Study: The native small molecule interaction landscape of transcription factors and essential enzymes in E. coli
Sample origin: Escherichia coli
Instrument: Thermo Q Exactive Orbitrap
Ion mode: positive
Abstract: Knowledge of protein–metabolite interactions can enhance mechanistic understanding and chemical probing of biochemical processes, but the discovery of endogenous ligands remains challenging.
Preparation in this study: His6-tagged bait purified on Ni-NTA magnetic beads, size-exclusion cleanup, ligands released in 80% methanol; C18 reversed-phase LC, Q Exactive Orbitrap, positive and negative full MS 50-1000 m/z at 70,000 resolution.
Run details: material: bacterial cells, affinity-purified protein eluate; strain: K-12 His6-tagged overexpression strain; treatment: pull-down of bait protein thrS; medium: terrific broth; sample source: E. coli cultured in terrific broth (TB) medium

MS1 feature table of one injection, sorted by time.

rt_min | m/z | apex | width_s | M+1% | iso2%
0.13 | 308.093 | 2.7e4 | 8 | - | -
0.18 | 381.947 | 3.1e4 | 9 | - | -
0.20 | 877.817 | 3.2e4 | 15 | - | -
0.22 | 359.144 | 4.4e4 | 12 | - | -
0.24 | 332.146 | 4.1e4 | 13 | - | -
0.28 | 245.093 | 3.9e4 | 17 | - | -
0.31 | 366.850 | 4.2e4 | 27 | - | -
0.31 | 367.848 | 3.0e4 | 12 | - | -
0.33 | 224.257 | 4.9e4 | 37 | - | -
0.33 | 1391.366 | 2.6e4 | 13 | - | -
0.37 | 365.148 | 3.6e4 | 19 | - | -
0.37 | 129.957 | 3.3e4 | 19 | - | -
0.39 | 105.131 | 2.8e4 | 17 | - | -
0.39 | 238.244 | 2.8e4 | 10 | - | -
0.41 | 164.930 | 3.3e4 | 17 | - | -
0.43 | 258.023 | 4.2e4 | 27 | - | -
0.46 | 443.973 | 3.4e4 | 27 | - | -
0.52 | 323.173 | 3.4e4 | 19 | - | -
0.52 | 162.148 | 2.5e4 | 13 | - | -
0.54 | 704.800 | 2.8e4 | 15 | - | -
0.56 | 235.331 | 4.8e4 | 21 | - | -
0.58 | 133.974 | 3.9e4 | 12 | - | -
0.58 | 378.100 | 3.5e4 | 27 | - | -
0.61 | 111.092 | 3.9e4 | 30 | - | -
0.61 | 380.873 | 3.2e4 | 22 | - | -
0.61 | 246.863 | 3.0e4 | 10 | - | -
0.61 | 164.929 | 3.0e4 | 15 | - | -
0.65 | 364.149 | 3.4e4 | 18 | - | -
0.69 | 120.123 | 3.2e4 | 10 | - | -
0.71 | 241.231 | 3.6e4 | 9 | - | -
0.73 | 290.883 | 5.4e4 | 10 | - | -
0.76 | 214.034 | 2.9e4 | 18 | - | -
0.76 | 129.957 | 2.7e4 | 14 | - | -
0.80 | 403.980 | 4.0e4 | 10 | - | -
0.80 | 204.245 | 3.9e4 | 18 | - | -
0.80 | 193.050 | 3.3e4 | 10 | - | -
0.82 | 338.009 | 6.7e4 | 9 | - | -
1.26 | 382.904 | 6.4e4 | 13 | - | -
1.28 | 288.065 | 7.0e4 | 7 | - | -
1.30 | 159.149 | 6.4e4 | 20 | - | -
1.32 | 184.057 | 5.7e4 | 8 | - | -
1.36 | 204.251 | 6.2e4 | 9 | - | -
1.38 | 384.011 | 5.4e4 | 7 | - | -
1.42 | 396.848 | 7.4e4 | 11 | - | -
1.44 | 118.020 | 5.4e4 | 12 | - | -
1.46 | 407.968 | 7.1e4 | 10 | - | -
1.46 | 146.154 | 7.1e4 | 19 | - | -
1.46 | 302.004 | 6.2e4 | 28 | - | -
1.46 | 118.259 | 5.5e4 | 14 | - | -
1.48 | 196.940 | 4.6e4 | 9 | - | -
1.50 | 877.814 | 5.5e4 | 12 | - | -
1.56 | 293.243 | 5.1e4 | 19 | - | -
1.58 | 319.189 | 6.3e4 | 5 | - | -
1.60 | 108.081 | 5.3e4 | 18 | - | -
1.62 | 128.914 | 5.0e4 | 27 | - | -
1.64 | 302.228 | 6.5e4 | 69 | - | -
1.66 | 448.861 | 4.2e4 | 9 | - | -
1.68 | 877.816 | 4.2e4 | 5 | - | -
1.73 | 396.816 | 4.8e4 | 10 | - | -
1.73 | 128.992 | 4.3e4 | 20 | - | -
1.75 | 185.888 | 3.8e4 | 9 | - | -
1.77 | 560.015 | 3.3e4 | 6 | - | -
1.81 | 165.136 | 4.2e4 | 13 | - | -
1.85 | 143.154 | 3.0e4 | 6 | - | -
1.88 | 420.019 | 3.5e4 | 10 | - | -
1.88 | 753.905 | 3.3e4 | 18 | - | -
1.92 | 180.901 | 3.6e4 | 8 | - | -
1.92 | 407.967 | 3.1e4 | 8 | - | -
1.94 | 260.886 | 6.5e4 | 26 | - | -
1.94 | 255.219 | 4.7e4 | 9 | - | -
1.96 | 221.892 | 6.1e4 | 39 | - | -
1.98 | 241.231 | 7.1e4 | 6 | - | -
1.98 | 240.221 | 4.9e4 | 56 | - | -
2.00 | 220.894 | 7.3e4 | 27 | - | -
2.00 | 235.332 | 7.2e4 | 36 | - | -
2.00 | 326.858 | 5.7e4 | 64 | - | -
2.00 | 327.855 | 4.3e4 | 22 | - | -
2.02 | 261.883 | 6.3e4 | 50 | - | -
2.02 | 334.873 | 4.5e4 | 20 | - | -
2.02 | 152.070 | 3.8e4 | 15 | - | -
2.02 | 238.247 | 3.3e4 | 10 | - | -
2.05 | 222.962 | 4.1e4 | 23 | - | -
2.05 | 367.148 | 3.1e4 | 19 | - | -
2.07 | 502.811 | 3.5e4 | 28 | - | -
2.09 | 260.063 | 5.5e4 | 12 | - | -
2.09 | 274.917 | 3.4e4 | 12 | - | -
2.11 | 202.216 | 4.9e4 | 73 | - | -
2.13 | 143.154 | 2.8e4 | 8 | - | -
2.17 | 180.901 | 6.5e4 | 10 | - | -
2.17 | 279.084 | 5.1e4 | 14 | - | -
2.17 | 877.816 | 3.8e4 | 33 | - | -
2.20 | 242.029 | 6.8e4 | 51 | - | -
2.20 | 498.793 | 4.9e4 | 21 | - | -
2.24 | 462.818 | 5.0e4 | 26 | - | -
2.24 | 568.783 | 3.9e4 | 13 | - | -
2.24 | 224.912 | 3.8e4 | 19 | - | -
2.26 | 156.918 | 3.2e4 | 24 | - | -
2.28 | 293.243 | 4.7e4 | 10 | - | -
2.30 | 302.904 | 2.9e4 | 8 | - | -
2.32 | 709.185 | 6.2e4 | 196 | - | -
